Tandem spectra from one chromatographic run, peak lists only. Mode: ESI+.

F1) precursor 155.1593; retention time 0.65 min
91.0539 (16)
92.0601 (25)
121.0978 (70)
155.1590 (100)

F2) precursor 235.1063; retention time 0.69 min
111.0532 (16)
131.9735 (3)
151.0385 (45)
211.8996 (2)
229.9273 (2)
235.1055 (100)

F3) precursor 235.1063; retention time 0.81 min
111.0532 (16)
113.9634 (3)
131.9741 (4)
151.0386 (51)
235.1055 (100)

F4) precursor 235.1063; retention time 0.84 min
111.0532 (16)
113.9636 (2)
131.9738 (4)
151.0387 (47)
235.1055 (100)

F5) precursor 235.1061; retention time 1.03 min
111.0533 (16)
131.9734 (3)
151.0387 (46)
207.0542 (4)
235.1057 (100)

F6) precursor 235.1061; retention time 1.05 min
111.0532 (15)
131.9735 (3)
151.0386 (46)
207.0537 (2)
235.1056 (100)

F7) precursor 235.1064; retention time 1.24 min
111.0533 (16)
131.9741 (3)
151.0388 (45)
235.1059 (100)

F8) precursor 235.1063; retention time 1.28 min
111.0532 (19)
131.9738 (3)
151.0386 (49)
235.1056 (100)

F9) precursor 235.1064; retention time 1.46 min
111.0534 (15)
151.0388 (45)
235.1060 (100)

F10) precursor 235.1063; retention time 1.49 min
111.0533 (15)
151.0386 (50)
235.1056 (100)

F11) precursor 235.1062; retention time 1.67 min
111.0533 (18)
151.0387 (49)
235.1057 (100)

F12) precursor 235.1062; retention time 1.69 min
111.0533 (15)
151.0387 (45)
235.1058 (100)

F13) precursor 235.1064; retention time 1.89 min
111.0533 (15)
151.0387 (48)
235.1057 (100)

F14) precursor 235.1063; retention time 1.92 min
111.0533 (16)
151.0387 (45)
235.1057 (100)

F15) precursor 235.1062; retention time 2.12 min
111.0532 (16)
151.0386 (46)
235.1056 (100)

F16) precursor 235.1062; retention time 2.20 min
111.0533 (16)
151.0386 (45)
235.1057 (100)

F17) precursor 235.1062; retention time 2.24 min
111.0532 (16)
151.0385 (43)
235.1055 (100)

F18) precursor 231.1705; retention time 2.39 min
60.9323 (16)
62.8865 (17)
120.9801 (38)
125.1665 (19)
149.9083 (19)
172.9456 (21)
192.9103 (40)
205.1642 (18)
210.9203 (100)

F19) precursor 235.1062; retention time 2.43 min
111.0533 (17)
151.0387 (49)
235.1058 (100)

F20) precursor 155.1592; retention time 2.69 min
91.0539 (15)
92.0601 (27)
121.0978 (74)
155.1589 (100)

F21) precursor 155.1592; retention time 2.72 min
91.0539 (17)
92.0601 (28)
121.0978 (76)
155.1588 (100)

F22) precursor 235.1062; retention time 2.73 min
111.0532 (16)
151.0387 (49)
235.1057 (100)

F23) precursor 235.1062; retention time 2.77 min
111.0533 (17)
151.0387 (45)
235.1058 (100)

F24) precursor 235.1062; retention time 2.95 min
111.0534 (17)
151.0388 (49)
235.1058 (100)

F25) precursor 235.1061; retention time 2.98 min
111.0533 (16)
151.0388 (50)
235.1059 (100)

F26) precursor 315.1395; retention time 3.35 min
127.1304 (8)
149.1121 (5)
154.1082 (5)
170.0857 (11)
171.1203 (27)
193.1024 (100)
315.1384 (64)

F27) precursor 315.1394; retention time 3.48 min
57.0708 (5)
86.9148 (5)
90.0602 (5)
141.1410 (5)
153.0883 (5)
154.1082 (19)
170.0858 (34)
171.1204 (23)
193.1024 (100)
270.7170 (7)
315.1387 (72)

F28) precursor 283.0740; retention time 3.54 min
50.0033 (7)
62.0419 (7)
63.9848 (6)
89.0592 (8)
91.8648 (7)
161.0168 (8)
173.2216 (8)
185.0178 (6)
204.1438 (6)
207.1008 (6)
242.0472 (11)
260.0573 (100)

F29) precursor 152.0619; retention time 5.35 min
103.0541 (1)
128.0573 (1)
145.0646 (2)
146.0682 (2)
152.0620 (100)

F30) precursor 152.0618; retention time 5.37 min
103.0538 (1)
127.0542 (1)
145.0647 (2)
146.0679 (1)
150.0464 (2)
152.0619 (100)

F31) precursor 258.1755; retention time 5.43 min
167.0850 (34)
168.0887 (78)
169.0919 (100)

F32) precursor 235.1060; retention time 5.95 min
111.0532 (18)
151.0385 (49)
235.1055 (100)

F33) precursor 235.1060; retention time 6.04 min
111.0532 (15)
151.0387 (45)
235.1059 (100)

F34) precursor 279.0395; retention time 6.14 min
59.9092 (9)
63.8922 (10)
69.9042 (8)
70.0218 (7)
75.9467 (8)
86.9611 (7)
100.0660 (8)
152.1941 (8)
166.1346 (8)
219.0563 (9)
263.7038 (10)
279.0391 (100)

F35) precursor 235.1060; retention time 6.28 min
111.0532 (16)
151.0387 (52)
235.1059 (100)

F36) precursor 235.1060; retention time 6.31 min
111.0534 (17)
151.0388 (46)
235.1061 (100)

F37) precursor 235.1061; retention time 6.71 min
111.0532 (17)
151.0388 (54)
235.1061 (100)

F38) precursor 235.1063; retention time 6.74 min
111.0533 (15)
151.0389 (52)
235.1062 (100)

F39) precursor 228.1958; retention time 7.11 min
67.0548 (7)
69.0705 (8)
81.0694 (18)
83.0853 (24)
85.0653 (5)
93.0701 (6)
95.0852 (64)
97.0651 (8)
97.1007 (23)
99.0807 (4)
107.0858 (4)
109.1009 (59)
111.0802 (11)
111.1171 (5)
119.0848 (13)
121.1013 (8)
123.0808 (5)
123.1170 (8)
129.0915 (8)
133.1010 (20)
135.1170 (7)
137.0956 (10)
141.0915 (6)
147.1163 (13)
149.1328 (7)
151.1124 (7)
151.1478 (14)
165.1647 (6)
175.1479 (100)
193.1584 (53)
210.1848 (85)
211.1686 (18)
228.1970 (56)

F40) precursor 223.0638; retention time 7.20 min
54.0377 (5)
74.9506 (6)
207.0317 (6)
223.0631 (100)

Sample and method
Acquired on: LTQ Orbitrap Elite
Study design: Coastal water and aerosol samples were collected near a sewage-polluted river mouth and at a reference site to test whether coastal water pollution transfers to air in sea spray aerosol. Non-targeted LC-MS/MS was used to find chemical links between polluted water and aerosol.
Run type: blank
Study: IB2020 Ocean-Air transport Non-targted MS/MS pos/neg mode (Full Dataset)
